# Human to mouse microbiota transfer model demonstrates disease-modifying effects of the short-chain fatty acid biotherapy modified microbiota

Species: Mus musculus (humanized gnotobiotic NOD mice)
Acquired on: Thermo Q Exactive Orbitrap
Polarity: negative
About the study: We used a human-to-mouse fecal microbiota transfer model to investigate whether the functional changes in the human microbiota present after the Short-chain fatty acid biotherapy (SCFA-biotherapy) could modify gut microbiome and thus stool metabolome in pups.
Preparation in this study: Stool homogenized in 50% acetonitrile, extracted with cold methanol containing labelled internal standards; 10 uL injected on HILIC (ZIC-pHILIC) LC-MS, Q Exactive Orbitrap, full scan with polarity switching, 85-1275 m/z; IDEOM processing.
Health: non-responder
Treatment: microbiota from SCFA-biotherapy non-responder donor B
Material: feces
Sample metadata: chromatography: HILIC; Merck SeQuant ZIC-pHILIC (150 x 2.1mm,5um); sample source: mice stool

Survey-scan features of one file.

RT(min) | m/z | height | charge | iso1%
12.28 | 325.1400 | 2.8e5 | - | -
12.28 | 373.2081 | 2.8e5 | - | -
12.28 | 295.1288 | 2.6e5 | - | -
12.28 | 343.1019 | 2.5e5 | - | -
12.28 | 201.0513 | 2.5e5 | - | -
12.28 | 429.1525 | 2.5e5 | - | -
12.30 | 160.0613 | 2.3e6 | - | -
12.30 | 258.0613 | 6.7e5 | - | -
12.30 | 181.0174 | 6.2e5 | - | -
12.30 | 385.0233 | 5.7e5 | - | -
12.30 | 204.0512 | 5.7e5 | - | -
12.30 | 372.2240 | 5.1e5 | - | -
12.30 | 389.1669 | 4.0e5 | - | -
12.30 | 287.1370 | 2.5e5 | - | -
12.30 | 157.0504 | 2.4e5 | - | -
12.32 | 381.0276 | 1.4e6 | - | -
12.32 | 239.1146 | 1.3e6 | - | -
12.32 | 272.1243 | 6.1e5 | - | -
12.32 | 188.0926 | 3.5e5 | - | -
12.32 | 431.0232 | 3.3e5 | - | -
12.32 | 207.0079 | 2.9e5 | - | -
12.32 | 366.1398 | 2.8e5 | - | -
12.32 | 376.1233 | 2.4e5 | - | -
12.33 | 383.0246 | 9.5e5 | - | -
12.33 | 117.0749 | 4.4e5 | - | -
12.33 | 408.1504 | 3.7e5 | - | -
12.35 | 255.0704 | 2.0e6 | 1 | 13
12.35 | 201.0769 | 1.0e6 | - | -
12.35 | 321.0819 | 5.5e5 | - | -
12.35 | 205.0826 | 4.8e5 | - | -
12.35 | 246.0612 | 3.0e5 | - | -
12.35 | 400.1247 | 2.4e5 | - | -
12.36 | 210.0771 | 8.2e5 | - | -
12.36 | 356.0306 | 2.9e5 | - | -
12.36 | 221.0303 | 2.8e5 | - | -
12.36 | 403.0092 | 2.7e5 | - | -
12.38 | 453.1714 | 5.5e5 | - | -
12.38 | 209.0123 | 5.0e5 | - | -
12.38 | 276.0807 | 3.7e5 | - | -
12.38 | 355.1622 | 3.2e5 | - | -
12.38 | 279.0923 | 2.9e5 | - | -
12.38 | 367.0300 | 2.6e5 | - | -
12.38 | 166.0436 | 2.4e5 | - | -
12.39 | 122.0854 | 1.5e6 | - | -
12.39 | 321.1017 | 3.4e5 | - | -
12.39 | 286.1757 | 3.2e5 | - | -
12.39 | 398.1635 | 2.5e5 | - | -
12.41 | 200.0562 | 2.3e6 | - | -
12.41 | 387.1396 | 7.0e5 | - | -
12.41 | 387.2238 | 4.5e5 | - | -
12.41 | 273.1455 | 3.8e5 | - | -
12.41 | 384.0268 | 2.8e5 | - | -
12.41 | 267.0910 | 2.7e5 | - | -
12.42 | 187.1085 | 1.3e6 | - | -
12.42 | 208.0611 | 6.1e5 | - | -
12.42 | 185.0929 | 3.0e5 | - | -
12.42 | 316.1514 | 2.8e5 | - | -
12.44 | 320.0984 | 1.9e6 | - | -
12.45 | 220.0724 | 4.4e5 | - | -
12.45 | 414.1392 | 4.0e5 | - | -
12.45 | 309.0613 | 3.7e5 | - | -
12.45 | 334.8959 | 3.5e5 | - | -
12.45 | 282.0602 | 3.2e5 | - | -
12.47 | 216.0986 | 2.1e6 | - | -
12.47 | 233.1028 | 1.2e6 | - | -
12.47 | 89.0240 | 6.5e5 | - | -
12.47 | 315.1194 | 5.9e5 | - | -
12.47 | 238.1081 | 3.5e5 | - | -
12.47 | 329.0858 | 2.8e5 | - | -
12.47 | 382.1369 | 2.7e5 | - | -
12.47 | 199.0612 | 2.4e5 | - | -
12.48 | 278.0876 | 1.7e6 | - | -
12.48 | 245.0664 | 1.4e6 | - | -
12.48 | 212.0560 | 1.2e6 | - | -
12.48 | 202.0354 | 9.3e5 | - | -
12.48 | 227.0661 | 6.6e5 | - | -
12.48 | 150.0420 | 4.2e5 | - | -
12.48 | 152.9861 | 3.4e5 | - | -
12.50 | 256.1186 | 4.5e5 | - | -
12.50 | 264.1088 | 2.9e5 | - | -
12.50 | 275.0230 | 2.5e5 | - | -
12.51 | 94.9804 | 2.0e6 | - | -
12.51 | 361.1256 | 1.4e6 | 1 | 21
12.51 | 185.0123 | 7.0e5 | - | -
12.51 | 222.0075 | 5.7e5 | - | -
12.51 | 315.0873 | 5.7e5 | - | -
12.51 | 336.0677 | 5.6e5 | - | -
12.51 | 417.1295 | 4.6e5 | - | -
12.51 | 180.9580 | 3.5e5 | - | -
12.51 | 483.1820 | 3.4e5 | - | -
12.51 | 258.1091 | 2.6e5 | - | -
12.51 | 458.1532 | 2.6e5 | - | -
12.51 | 174.0406 | 2.6e5 | - | -
12.51 | 564.1426 | 2.5e5 | - | -
12.51 | 275.1125 | 2.5e5 | - | -
12.53 | 200.0674 | 2.0e6 | - | -
12.53 | 136.0878 | 1.4e6 | - | -
12.53 | 594.2133 | 5.0e5 | - | -
12.53 | 200.9837 | 3.9e5 | - | -
12.53 | 217.0353 | 3.8e5 | - | -
12.53 | 409.0830 | 3.0e5 | - | -
12.53 | 359.0750 | 2.5e5 | - | -
12.54 | 242.0665 | 1.0e6 | - | -
12.54 | 89.0240 | 8.6e5 | - | -
12.54 | 137.0354 | 7.6e5 | - | -
12.54 | 144.1028 | 7.3e5 | - | -
12.54 | 341.1469 | 7.3e5 | - | -
12.54 | 203.9969 | 6.4e5 | - | -
12.54 | 202.0599 | 6.1e5 | - | -
12.54 | 244.0213 | 5.8e5 | - | -
12.54 | 174.9680 | 4.5e5 | - | -
12.54 | 226.9923 | 4.3e5 | - | -
12.54 | 191.0194 | 4.1e5 | - | -
12.54 | 206.9967 | 3.7e5 | - | -
12.54 | 230.0218 | 3.5e5 | - | -
12.54 | 240.0506 | 3.4e5 | - | -
12.56 | 180.0776 | 2.4e6 | 1 | 12
12.56 | 165.0766 | 2.1e6 | - | -
12.56 | 249.0049 | 1.4e6 | - | -
12.56 | 216.0875 | 1.4e6 | - | -
12.56 | 228.0987 | 1.0e6 | - | -
12.56 | 563.1394 | 7.8e5 | - | -
12.56 | 195.0773 | 6.9e5 | - | -
12.56 | 144.9575 | 6.7e5 | - | -
12.56 | 227.0046 | 6.7e5 | - | -
12.56 | 339.0726 | 3.8e5 | - | -
12.56 | 317.0714 | 3.4e5 | - | -
12.56 | 314.0697 | 3.3e5 | - | -
12.56 | 211.0610 | 3.0e5 | - | -
12.56 | 357.1665 | 2.4e5 | - | -
12.57 | 389.1054 | 9.5e5 | - | -
12.57 | 177.0666 | 9.2e5 | - | -
12.57 | 365.1349 | 7.4e5 | - | -
12.57 | 197.0562 | 4.2e5 | - | -
12.57 | 281.1257 | 2.6e5 | - | -
12.57 | 242.0527 | 2.4e5 | - | -
12.59 | 132.0300 | 7.2e5 | - | -
12.59 | 255.0984 | 7.2e5 | - | -
12.59 | 596.2284 | 7.0e5 | - | -
12.59 | 261.0868 | 5.9e5 | - | -
12.59 | 385.1613 | 4.7e5 | - | -
12.59 | 520.1328 | 3.0e5 | - | -
12.59 | 193.0352 | 2.9e5 | - | -
12.59 | 304.0491 | 2.7e5 | - | -
12.59 | 192.9809 | 2.6e5 | - | -
12.60 | 300.1200 | 2.4e6 | - | -
12.60 | 165.0667 | 1.9e6 | - | -
12.60 | 234.0976 | 7.0e5 | - | -
12.60 | 346.1134 | 6.0e5 | - | -
12.60 | 173.0452 | 3.3e5 | - | -
12.60 | 366.1380 | 3.2e5 | - | -
12.60 | 225.0979 | 2.9e5 | - | -
12.60 | 679.3563 | 2.7e5 | - | -
12.60 | 162.0194 | 2.6e5 | - | -
12.62 | 314.0854 | 2.0e6 | - | -
12.62 | 341.0919 | 1.1e6 | - | -
12.62 | 266.0778 | 9.3e5 | - | -
12.62 | 159.0408 | 6.2e5 | - | -
12.62 | 227.0464 | 5.0e5 | - | -
12.62 | 218.1030 | 4.2e5 | - | -
12.62 | 222.9146 | 3.7e5 | - | -
12.62 | 403.1211 | 3.2e5 | - | -
12.62 | 182.0127 | 3.0e5 | - | -
12.62 | 122.9751 | 2.6e5 | - | -
12.63 | 285.1089 | 1.4e6 | - | -
12.63 | 252.0877 | 8.1e5 | - | -
12.63 | 379.1496 | 5.5e5 | - | -
12.63 | 160.0978 | 5.2e5 | - | -
12.63 | 359.1928 | 3.2e5 | - | -
12.63 | 319.1005 | 2.8e5 | - | -
12.65 | 268.0822 | 1.4e6 | 1 | 19
12.65 | 366.1148 | 1.0e6 | - | -
12.65 | 220.0824 | 8.8e5 | - | -
12.65 | 287.0520 | 8.1e5 | - | -
12.65 | 168.0776 | 6.3e5 | - | -
12.65 | 321.0282 | 4.6e5 | - | -
12.65 | 160.0401 | 4.3e5 | - | -
12.65 | 158.0821 | 3.0e5 | - | -
12.65 | 215.0328 | 2.8e5 | - | -
12.65 | 411.0874 | 2.6e5 | - | -
12.65 | 211.0719 | 2.5e5 | - | -
12.66 | 223.0441 | 1.1e6 | - | -
12.66 | 282.0837 | 1.1e6 | - | -
12.66 | 120.0697 | 7.3e5 | - | -
12.66 | 155.0017 | 6.7e5 | - | -
12.66 | 340.0991 | 6.0e5 | - | -
12.66 | 322.0998 | 4.0e5 | - | -
12.66 | 243.0983 | 3.9e5 | - | -
12.66 | 278.0450 | 3.5e5 | - | -
12.66 | 132.5353 | 3.1e5 | - | -
12.66 | 301.1242 | 3.0e5 | - | -
12.68 | 273.1090 | 1.1e6 | - | -
12.68 | 257.0777 | 9.9e5 | - | -
12.68 | 439.1556 | 6.2e5 | - | -
12.68 | 228.0622 | 5.2e5 | - | -
12.68 | 470.2647 | 4.2e5 | - | -
12.68 | 511.2507 | 3.4e5 | - | -
12.68 | 286.1881 | 2.9e5 | - | -
12.68 | 399.1504 | 2.5e5 | - | -
12.68 | 192.0591 | 2.4e5 | - | -
12.69 | 448.1082 | 1.5e6 | - | -
12.69 | 151.0609 | 1.0e6 | - | -
12.69 | 381.1390 | 8.5e5 | - | -
12.69 | 175.0721 | 8.1e5 | - | -
12.69 | 288.0720 | 6.0e5 | - | -
12.69 | 298.1051 | 3.6e5 | - | -
12.69 | 333.1043 | 2.4e5 | - | -
12.71 | 175.0610 | 1.1e6 | - | -
12.71 | 391.1359 | 7.3e5 | - | -
12.71 | 297.1205 | 5.8e5 | - | -
12.71 | 359.0958 | 3.5e5 | - | -
12.71 | 261.1091 | 3.1e5 | - | -
12.71 | 188.0926 | 2.9e5 | - | -
12.72 | 337.1135 | 1.8e6 | 1 | 15
12.72 | 330.0607 | 1.0e6 | - | -
12.72 | 284.0758 | 7.1e5 | - | -
12.72 | 283.0932 | 5.6e5 | - | -
12.72 | 276.1386 | 4.7e5 | - | -
12.72 | 350.0508 | 2.4e5 | - | -
12.72 | 272.9216 | 2.4e5 | - | -
12.74 | 191.0559 | 2.0e6 | - | -
12.74 | 206.9496 | 1.6e6 | - | -
12.74 | 245.0431 | 5.6e5 | - | -
12.74 | 373.1252 | 5.2e5 | - | -
12.74 | 171.0661 | 4.1e5 | - | -
12.74 | 450.1606 | 3.4e5 | - | -
12.74 | 220.0283 | 3.4e5 | - | -
12.75 | 228.9315 | 2.2e6 | - | -
12.75 | 194.0432 | 1.7e6 | - | -
12.75 | 154.0619 | 1.4e6 | - | -
12.75 | 196.0724 | 8.3e5 | - | -
12.75 | 199.0281 | 6.7e5 | - | -
12.75 | 287.1249 | 6.6e5 | - | -
12.75 | 375.1396 | 3.5e5 | - | -
12.75 | 130.0508 | 3.4e5 | - | -
12.75 | 330.1307 | 3.0e5 | - | -
12.75 | 308.0780 | 2.5e5 | - | -
12.75 | 369.1655 | 2.5e5 | - | -
12.77 | 405.0705 | 1.3e6 | 1 | 19
12.77 | 152.0827 | 4.2e5 | - | -
12.77 | 169.0175 | 4.2e5 | - | -
12.77 | 214.0485 | 3.1e5 | - | -
12.78 | 347.1103 | 1.4e6 | 1 | 17
12.78 | 122.0246 | 5.3e5 | - | -
12.78 | 156.0777 | 3.8e5 | - | -
12.80 | 281.0879 | 8.4e5 | - | -
12.80 | 299.0880 | 7.2e5 | - | -
12.80 | 258.1820 | 2.8e5 | - | -
12.80 | 293.0334 | 2.7e5 | - | -
12.80 | 218.0544 | 2.6e5 | - | -
12.81 | 193.0715 | 9.0e5 | - | -
12.81 | 294.9031 | 6.5e5 | - | -
12.81 | 296.1004 | 3.6e5 | - | -
12.81 | 321.0649 | 3.6e5 | - | -
12.81 | 110.0246 | 2.5e5 | - | -
12.81 | 144.0300 | 2.4e5 | - | -
12.83 | 167.0130 | 8.7e5 | - | -
12.83 | 184.0977 | 3.4e5 | - | -
12.83 | 221.0121 | 2.7e5 | - | -
12.84 | 190.0719 | 2.3e6 | - | -
12.84 | 154.0144 | 5.7e5 | - | -
12.84 | 161.0563 | 4.5e5 | - | -
12.84 | 224.0673 | 4.3e5 | - | -
12.84 | 246.0610 | 3.5e5 | - | -
12.84 | 509.1604 | 3.0e5 | - | -
12.86 | 162.0770 | 1.0e6 | - | -
12.86 | 118.0508 | 6.0e5 | - | -
12.86 | 342.1180 | 4.1e5 | - | -
12.86 | 126.9048 | 3.6e5 | - | -
12.86 | 267.0972 | 3.0e5 | - | -
12.86 | 459.1344 | 2.7e5 | - | -
12.87 | 140.9780 | 1.5e6 | - | -
12.87 | 129.0192 | 1.4e6 | - | -
12.87 | 315.2036 | 5.8e5 | - | -
12.87 | 345.1661 | 3.9e5 | - | -
12.87 | 207.0396 | 2.9e5 | - | -
12.89 | 206.0381 | 9.9e5 | - | -
12.89 | 263.0968 | 5.0e5 | - | -
12.89 | 328.1021 | 4.8e5 | - | -
12.89 | 311.0764 | 4.2e5 | - | -
12.89 | 145.9834 | 4.1e5 | - | -
12.89 | 221.0457 | 2.5e5 | - | -
12.90 | 245.1139 | 9.5e5 | - | -
12.90 | 319.1146 | 3.3e5 | - | -
12.90 | 360.1287 | 2.7e5 | - | -
12.92 | 302.0875 | 8.4e5 | - | -
12.92 | 468.1721 | 7.0e5 | - | -
12.92 | 348.0811 | 6.6e5 | - | -
12.92 | 197.0677 | 2.5e5 | - | -
12.93 | 158.1184 | 1.7e6 | - | -
12.93 | 276.0545 | 3.1e5 | - | -
12.93 | 139.0382 | 2.5e5 | - | -
12.95 | 284.0443 | 1.5e6 | - | -
12.95 | 167.0209 | 6.6e5 | - | -
12.95 | 307.0962 | 5.6e5 | - | -
12.95 | 183.0275 | 4.7e5 | - | -
12.95 | 232.0933 | 3.8e5 | - | -
12.95 | 255.0619 | 3.3e5 | - | -
12.95 | 389.1294 | 3.2e5 | - | -
12.95 | 390.1361 | 3.2e5 | - | -
12.95 | 225.0494 | 3.0e5 | - | -
12.95 | 387.1511 | 2.6e5 | - | -
12.97 | 253.0928 | 2.4e6 | 1 | 11
12.97 | 220.1188 | 2.2e6 | 1 | 13
12.97 | 239.0766 | 1.0e6 | - | -
12.97 | 289.0692 | 9.9e5 | - | -
12.97 | 288.1223 | 9.9e5 | 1 | 15
12.97 | 185.0123 | 7.2e5 | - | -
12.97 | 99.0449 | 4.8e5 | - | -
12.97 | 317.0711 | 2.4e5 | - | -
12.98 | 152.9956 | 1.7e6 | - | -
12.98 | 203.0672 | 1.5e6 | - | -
12.98 | 121.0405 | 7.0e5 | - | -
12.98 | 214.0913 | 4.6e5 | - | -
12.98 | 316.0874 | 3.9e5 | - | -
12.98 | 201.0879 | 2.9e5 | - | -
12.98 | 433.1547 | 2.6e5 | - | -
12.98 | 413.1073 | 2.4e5 | - | -
13.00 | 123.0562 | 1.8e6 | - | -
13.00 | 135.0560 | 5.6e5 | - | -
13.00 | 363.1866 | 5.1e5 | - | -
13.00 | 256.1187 | 2.7e5 | - | -
13.01 | 239.0560 | 1.5e6 | - | -
13.01 | 242.0410 | 5.1e5 | - | -
13.01 | 469.1687 | 4.1e5 | - | -
13.01 | 167.9970 | 3.8e5 | - | -
13.01 | 277.1046 | 3.0e5 | - | -
13.01 | 241.0349 | 2.5e5 | - | -
13.01 | 422.1300 | 2.5e5 | - | -
13.03 | 202.0485 | 1.9e6 | - | -
13.03 | 177.0666 | 9.7e5 | - | -
13.03 | 203.0925 | 3.0e5 | - | -
13.04 | 321.0488 | 2.6e6 | 1 | 14
13.04 | 362.1829 | 2.4e6 | - | -
13.04 | 113.0355 | 1.1e6 | - | -
13.04 | 204.0511 | 6.7e5 | - | -
13.04 | 384.1644 | 3.9e5 | - | -
13.04 | 202.0829 | 3.7e5 | - | -
13.04 | 379.1240 | 3.0e5 | - | -
13.04 | 195.0386 | 2.5e5 | - | -
13.06 | 267.0721 | 1.3e6 | - | -
13.06 | 328.1336 | 4.4e5 | - | -
13.06 | 159.0661 | 4.2e5 | - | -
13.06 | 132.0664 | 3.7e5 | - | -
13.07 | 258.1083 | 1.1e6 | - | -
13.07 | 190.0936 | 9.5e5 | - | -
13.07 | 89.0240 | 8.5e5 | - | -
13.07 | 213.0073 | 4.2e5 | - | -
13.07 | 401.1664 | 4.0e5 | - | -
13.07 | 343.0310 | 4.0e5 | - | -
13.07 | 283.0454 | 2.5e5 | - | -
13.09 | 180.0594 | 5.3e5 | - | -
13.09 | 226.0108 | 2.9e5 | - | -
13.09 | 230.1143 | 2.8e5 | - | -
13.10 | 296.0868 | 9.1e5 | - | -
13.10 | 144.0664 | 7.8e5 | - | -
13.10 | 211.0279 | 5.1e5 | - | -
13.10 | 246.0441 | 3.2e5 | - | -
13.10 | 258.0726 | 3.0e5 | - | -
13.12 | 145.0616 | 4.7e5 | - | -
13.12 | 450.1245 | 3.1e5 | - | -
13.13 | 180.9810 | 1.8e6 | - | -
13.13 | 487.3049 | 1.2e6 | 1 | 31
13.13 | 428.1422 | 1.1e6 | - | -
13.13 | 311.0994 | 4.3e5 | - | -
13.13 | 279.1348 | 2.9e5 | - | -
13.13 | 361.0726 | 2.4e5 | - | -
13.15 | 201.0401 | 1.8e6 | - | -
13.15 | 164.0388 | 8.2e5 | - | -
13.15 | 391.0733 | 5.0e5 | - | -
13.15 | 403.1027 | 3.0e5 | - | -
13.15 | 314.0706 | 2.9e5 | - | -
13.15 | 297.0836 | 2.7e5 | - | -
13.16 | 94.9804 | 2.1e6 | - | -
13.16 | 182.9966 | 9.2e5 | - | -
13.16 | 207.0507 | 8.2e5 | - | -
13.16 | 223.0222 | 2.8e5 | - | -
13.21 | 210.0439 | 2.6e6 | - | -
13.21 | 209.0453 | 1.1e6 | - | -
13.21 | 411.0578 | 9.6e5 | - | -
13.21 | 343.1023 | 6.4e5 | - | -
13.21 | 306.0913 | 4.9e5 | - | -
13.21 | 256.0592 | 3.6e5 | - | -
13.21 | 232.0264 | 3.5e5 | - | -
13.21 | 253.0825 | 2.6e5 | - | -
13.22 | 244.0458 | 9.9e5 | - | -
13.22 | 313.0965 | 5.3e5 | - | -
13.22 | 300.0715 | 4.3e5 | - | -
13.22 | 429.1475 | 3.3e5 | - | -
13.24 | 272.1727 | 7.1e5 | - | -
13.24 | 279.0724 | 5.3e5 | - | -
13.24 | 340.1138 | 3.4e5 | - | -
13.24 | 206.0462 | 3.0e5 | - | -
13.24 | 413.1574 | 2.4e5 | - | -
13.25 | 202.0720 | 1.8e6 | - | -
13.25 | 234.0614 | 3.9e5 | - | -
13.27 | 359.0748 | 5.3e5 | - | -
13.27 | 352.1253 | 4.7e5 | - | -
13.28 | 304.1035 | 2.5e6 | 1 | 15
13.28 | 173.0929 | 6.6e5 | - | -
